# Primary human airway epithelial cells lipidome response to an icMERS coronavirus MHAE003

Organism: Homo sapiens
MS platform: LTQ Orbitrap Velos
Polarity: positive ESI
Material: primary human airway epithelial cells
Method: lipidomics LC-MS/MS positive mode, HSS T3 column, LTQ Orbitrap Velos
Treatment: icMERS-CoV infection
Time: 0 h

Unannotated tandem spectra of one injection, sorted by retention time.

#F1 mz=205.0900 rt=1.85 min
mz,intensity
161.131,100
188.129,66
121.070,40
148.972,12
113.842,7

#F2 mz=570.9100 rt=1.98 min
mz,intensity
553.355,100
552.528,42
527.404,40
473.232,35
554.279,35
511.216,34
530.137,31
526.385,28
529.159,24
542.340,18
513.307,18
523.418,16
508.459,15
481.162,15
548.681,14
522.365,12
483.522,11
540.646,10
371.246,10
497.236,10
489.690,10
507.570,10
494.501,10
337.279,10
331.382,9
441.910,9
344.358,9
486.178,9

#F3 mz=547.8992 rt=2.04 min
mz,intensity
530.251,100
529.442,99
503.423,79
531.287,79
459.276,37
487.907,35
504.825,34
463.108,27
490.313,25
489.231,24
512.017,22
299.288,21
458.208,21
371.296,21
470.418,19
485.246,18
357.227,17
476.561,16
486.979,16
499.104,15
513.425,15
443.291,15
496.403,15
123.147,15
522.259,14
457.328,14
518.489,13
271.291,13

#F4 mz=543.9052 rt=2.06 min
mz,intensity
526.287,100
527.349,66
499.144,47
525.391,32
446.317,27
500.485,25
514.208,18
423.210,17
496.486,17
341.812,17
262.264,16
534.859,15
463.795,14
397.351,13
427.407,12
481.365,12
509.505,12
459.689,11
485.590,11
487.814,10
431.067,10
382.182,10
457.340,10
480.303,10
508.170,8
405.093,8
435.347,8
503.025,8

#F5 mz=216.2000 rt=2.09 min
mz,intensity
198.185,100

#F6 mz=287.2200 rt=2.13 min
mz,intensity
269.161,100
270.264,52
243.263,35
177.172,30
227.265,24
185.038,20
213.254,13
241.305,12
259.774,12
113.123,11
186.794,11
225.254,11
217.188,10
197.103,8
171.143,8
210.084,6
138.973,6
128.957,5
178.052,5
189.167,4
215.207,4
246.105,4
164.045,3
246.749,3
162.179,3
255.220,3
226.237,2
149.979,2

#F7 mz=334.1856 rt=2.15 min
mz,intensity
317.326,100
276.225,22
298.368,19
299.301,19
306.286,18
113.132,14
167.212,13
212.110,12
307.076,10
222.064,9
275.206,9
259.267,8
208.250,8
211.271,8
250.174,8
149.182,7
274.188,7
175.187,7
193.195,6
290.314,6
201.113,6
239.226,5
302.365,5
215.245,5
320.965,4
109.069,4
174.026,3
203.110,3

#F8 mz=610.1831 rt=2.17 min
mz,intensity
355.070,100
285.010,29
221.084,25
299.062,22
239.095,16
149.045,16
281.051,12
415.036,11
400.984,9
418.995,8
167.055,7
344.977,5
225.042,3
373.081,2

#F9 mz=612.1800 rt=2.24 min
mz,intensity
357.068,100
355.070,67
356.070,38
221.084,29
285.010,25
149.045,22
287.007,21
299.061,18
239.095,18
301.059,16
286.009,13
402.983,11
417.034,11
281.051,11
167.056,10
223.080,10
241.092,10
420.994,10
283.047,9
300.062,8
222.084,8
415.037,4
240.095,4
400.984,4
401.986,4
151.041,4
491.052,4
346.974,4

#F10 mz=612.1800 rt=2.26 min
mz,intensity
357.251,100
355.217,57
356.211,36
579.415,11
595.230,9
371.245,5
281.209,5
373.332,4
283.155,3
221.116,3
491.203,3
552.366,2
372.223,2
417.172,2
282.225,2

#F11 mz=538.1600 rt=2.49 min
mz,intensity
521.321,100
505.257,40
283.181,11
520.662,11
281.143,8
282.149,5
519.875,4
493.222,3
440.334,2
522.082,2
504.340,2
506.131,2

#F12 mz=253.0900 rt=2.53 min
mz,intensity
235.222,100
195.154,28
236.274,27
181.230,23
217.216,15
211.217,12
209.263,8
207.253,7
218.065,7
111.147,4
155.163,3
165.213,3
121.057,3
182.958,3
177.168,3

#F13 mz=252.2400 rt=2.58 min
mz,intensity
153.151,100
234.250,65
235.214,38
216.268,16
154.072,13
193.234,13
181.235,10
122.967,7
207.260,6
144.134,3
147.192,3
98.118,3
194.191,3
121.033,3

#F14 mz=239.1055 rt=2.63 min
mz,intensity
124.090,100
166.197,74
155.183,49
197.234,35
151.136,24
89.004,21
198.128,16
152.041,15
175.216,11
169.843,10
106.095,10
98.077,8
194.197,7
128.850,7
169.174,6
70.922,6

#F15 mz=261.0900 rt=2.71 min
mz,intensity
243.253,100
242.256,34
244.279,28
233.288,15
229.244,9
203.223,7
212.187,6
219.251,6
185.206,4
169.207,3
190.137,2

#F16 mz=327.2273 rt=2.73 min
mz,intensity
309.230,100
271.176,71
133.038,30
251.151,27
177.143,24
281.296,19
221.180,16
239.295,12
310.321,10
89.056,9
267.187,9
285.247,8
283.273,8
253.287,8
211.227,8
295.234,8
269.247,6
225.244,5
291.317,5
299.198,4
272.006,3
265.299,3
205.189,3
217.272,3
157.123,3
292.277,2
175.078,2
233.286,2

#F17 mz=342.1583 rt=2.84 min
mz,intensity
325.313,100
297.371,22
213.147,15
333.884,9
279.304,3
296.327,3
323.293,3
286.298,2
326.126,2

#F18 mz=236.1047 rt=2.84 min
mz,intensity
236.105,100
219.102,25
178.063,23
97.089,15
154.123,2
150.032,2
177.055,1
190.063,1
218.116,1
218.095,1
114.091,1

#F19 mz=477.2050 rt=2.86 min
mz,intensity
239.152,100
459.438,48
460.398,26
239.971,5
458.340,3

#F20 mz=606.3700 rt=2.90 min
mz,intensity
589.567,100
598.062,75
588.689,8
571.540,6

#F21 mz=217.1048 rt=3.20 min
mz,intensity
98.127,100
200.236,61
172.199,29
135.157,21
155.130,18
185.212,15
157.048,14
145.941,10
172.865,10
153.198,10
201.035,10
154.127,8
205.237,5
119.104,5

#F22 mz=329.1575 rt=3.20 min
mz,intensity
329.157,100
255.120,48
197.078,42
183.063,30
137.057,22
123.042,19
181.083,10
195.099,6
138.065,5
125.021,4
239.089,3
165.053,3
95.047,2
247.091,2
299.109,2
136.050,2
225.073,1
164.920,1

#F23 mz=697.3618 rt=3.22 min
mz,intensity
680.640,100
679.622,85
615.265,50
533.229,46
637.331,9
688.565,8
653.249,7
635.587,5
531.192,4
614.354,3
689.254,3
681.565,3
591.745,3
616.150,3
636.506,3
532.096,3

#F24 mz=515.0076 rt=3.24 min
mz,intensity
186.995,100
268.999,53
104.992,36

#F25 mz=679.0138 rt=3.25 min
mz,intensity
268.998,100
186.995,40
104.992,12

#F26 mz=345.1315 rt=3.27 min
mz,intensity
345.130,100
271.095,42
213.052,20
104.993,15
262.982,12
197.078,6
199.037,5
123.042,5
137.057,4
180.894,3
213.109,2
179.068,1
154.039,1
315.082,1
180.978,1
211.094,1
153.031,1
255.120,1
183.062,1
139.016,1

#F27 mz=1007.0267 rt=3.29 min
mz,intensity
843.244,100
925.217,67
842.447,27
925.975,18
989.953,16
663.651,13
947.522,9
433.872,8
738.844,7
975.454,7
593.255,6
440.017,5
923.978,5
633.576,5
801.462,5
242.786,5
509.716,4
891.871,4
731.286,4
576.408,4
786.579,4
907.072,4
677.961,4
570.871,4
996.510,4
436.107,4
683.617,3
492.527,3

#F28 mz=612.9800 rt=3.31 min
mz,intensity
569.237,100
357.227,81
531.297,68
355.321,64
356.341,52
449.184,42
358.267,42
515.252,29
595.536,26
555.191,23
568.542,19
372.304,18
580.521,13
530.594,13
570.159,10
351.282,10
509.332,9
359.021,9
578.812,9
283.343,9
537.366,9
487.239,8
483.449,7
581.544,7
525.461,7
267.332,6
566.557,6
353.338,6

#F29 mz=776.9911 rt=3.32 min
mz,intensity
759.700,100
616.587,48
742.802,31
758.873,25
607.294,21
746.860,21
733.325,19
720.107,17
530.468,16
661.057,16
495.589,15
716.534,15
688.609,15
658.112,15
741.774,14
721.238,14
745.585,13
694.222,13
544.564,12
572.074,12
645.350,11
568.607,11
664.140,11
265.305,10
717.429,10
715.260,10
538.718,10
357.421,10

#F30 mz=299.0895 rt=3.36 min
mz,intensity
225.195,100
281.220,21
226.153,9
217.155,7
254.291,6
239.300,6
241.247,5
223.216,4
193.123,4
238.221,4
195.226,3
141.144,3
198.960,3
207.115,3
197.204,3
263.283,3
135.955,2
135.103,2

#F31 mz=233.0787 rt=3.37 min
mz,intensity
233.078,100
160.095,32
159.091,10
189.049,9
191.104,9
189.120,5
205.122,5
215.106,5
173.094,5
149.059,4
164.072,3

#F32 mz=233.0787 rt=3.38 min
mz,intensity
215.240,100
188.192,21
143.093,14
157.182,13
198.234,12
177.224,12
173.198,11
169.194,9
185.225,9
216.158,8
172.195,6
135.174,5
150.191,5
144.178,4
174.191,4
217.222,4
168.028,3
130.144,3
219.252,3
141.872,2

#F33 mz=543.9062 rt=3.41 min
mz,intensity
527.305,100
526.338,74
525.589,58
499.462,41
523.271,28
456.521,27
481.495,26
376.213,22
483.333,21
486.688,20
500.163,20
375.398,19
512.217,19
411.280,17
359.368,16
438.527,16
161.157,15
261.287,15
191.208,14
443.359,14
398.353,14
488.524,14
500.911,13
535.592,12
513.208,12
403.679,12
425.472,12
372.380,11

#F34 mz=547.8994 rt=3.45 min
mz,intensity
530.782,100
529.802,79
531.613,27
539.164,27
539.808,25
503.401,23
439.462,21
473.745,19
463.225,18
487.500,17
519.712,16
504.185,14
492.593,14
512.441,13
525.544,12
435.386,11
391.288,11
526.783,11
489.470,10
467.160,9
488.506,9
513.496,8
357.414,8
201.128,8
460.391,7
516.174,7
385.364,7
449.809,7

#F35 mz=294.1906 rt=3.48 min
mz,intensity
231.286,100
181.233,88
173.224,45
165.837,23
182.181,20
249.274,13
192.180,11
239.073,10
213.022,9
140.954,8
250.150,8
235.760,8
173.867,8
202.249,7
75.040,7
143.116,6
218.074,5
64.924,4

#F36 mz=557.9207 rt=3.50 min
mz,intensity
526.040,100
540.168,23
536.289,13
543.806,10
514.288,9
526.977,8
541.112,8
539.217,7
549.535,6
496.316,6
483.186,5
369.433,5
548.873,5
417.336,4
425.193,4
475.017,4
418.117,4
470.368,4
498.148,3
497.415,3
460.273,3
424.316,3
513.080,3
468.197,3
523.550,3
187.176,2
493.865,2
411.369,2

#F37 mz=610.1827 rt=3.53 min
mz,intensity
355.070,100
285.010,28
221.084,26
299.062,22
239.095,16
149.045,14
281.051,11
415.036,10
400.984,10
418.995,9
167.055,5
344.976,5
225.043,2
489.055,2
373.080,2

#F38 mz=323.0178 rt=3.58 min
mz,intensity
305.246,100
225.229,27
263.201,17
279.345,15
169.219,15
304.351,15
305.998,14
221.271,12
239.293,12
267.291,8
109.128,6
227.137,6
183.056,6
132.167,5
252.316,5
288.707,5
135.033,4
180.084,4
202.137,3
176.143,3
185.225,3
207.786,3
204.156,3
240.099,2

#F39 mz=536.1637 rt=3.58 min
mz,intensity
299.062,100
281.051,53
149.045,48
415.036,44
344.976,19
167.055,18
359.029,17
221.084,10
223.063,9
341.018,7
239.095,7
225.043,3
326.965,3
503.107,3

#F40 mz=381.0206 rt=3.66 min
mz,intensity
363.283,100
364.328,32
372.363,10
362.340,10
335.336,5
283.337,4
291.167,3
357.942,2
241.288,2
252.201,2

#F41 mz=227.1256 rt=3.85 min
mz,intensity
151.111,100
169.133,60
209.203,56
208.196,44
195.122,26
197.149,14
181.185,5
210.218,3
163.197,3
170.082,2

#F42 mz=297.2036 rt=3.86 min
mz,intensity
227.169,100
195.198,16
227.770,14
265.301,3

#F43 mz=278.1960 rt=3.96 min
mz,intensity
215.147,100
215.782,13
137.111,5
243.211,4
123.054,2

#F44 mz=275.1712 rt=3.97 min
mz,intensity
258.211,100
257.320,38
240.247,12
258.908,8
233.245,4
217.254,4
170.192,4
243.278,3
262.152,2
211.191,2
221.262,2

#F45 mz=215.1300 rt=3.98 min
mz,intensity
97.112,100
181.227,25
155.143,21
197.204,19
157.133,17
121.137,12
137.158,9
198.217,7
139.143,6
157.983,2

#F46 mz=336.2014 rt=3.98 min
mz,intensity
291.257,100
123.100,48
319.330,41
115.151,39
318.335,30
215.193,19
101.135,17
141.109,14
155.156,13
301.236,10
255.165,9
201.195,9
169.127,8
273.263,6
289.875,6
181.203,6
243.271,5
261.221,5
173.212,4
300.299,4
139.115,4
239.249,4

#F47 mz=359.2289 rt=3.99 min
mz,intensity
143.118,100
123.042,65
197.078,46
211.094,37
137.057,31
271.114,24
285.131,18
151.073,15
103.039,13
179.068,10
255.121,9
225.108,5
197.114,5
213.792,4
269.232,4
123.971,4
104.042,4
117.942,3
183.149,3
155.030,3
351.068,3

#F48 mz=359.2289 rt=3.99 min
mz,intensity
143.163,100
271.228,18
342.372,16
211.209,11
341.382,9
123.146,7
197.146,6
143.851,6
137.154,4
329.263,2
299.259,2
327.179,2

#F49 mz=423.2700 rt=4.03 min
mz,intensity
405.485,100
391.390,37
360.393,36
342.338,34
239.278,34
406.242,17
414.733,17
393.405,17
329.234,14
341.389,14
123.104,12
326.364,11
323.206,10
365.351,10
335.384,9
379.398,9
404.426,8
195.221,7
359.442,7
265.320,7
317.768,7
301.179,6
267.227,6
113.127,6
184.208,6
157.148,6
387.377,6
201.162,6

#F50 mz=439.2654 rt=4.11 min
mz,intensity
375.351,100
409.417,37
407.343,23
421.382,19
381.441,13
239.300,5
430.484,4
379.358,4
376.222,4
422.472,4
307.300,3
223.215,3
351.340,2
383.329,2

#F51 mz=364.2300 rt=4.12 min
mz,intensity
301.352,100
346.389,78
115.100,38
251.227,27
169.138,26
355.855,18
201.162,16
267.321,14
97.128,14
347.337,13
243.234,11
283.281,9
157.154,9
165.158,8
261.234,7
169.938,4
140.854,3
318.701,3
315.284,3
211.162,2
137.163,2
173.213,2
95.126,2
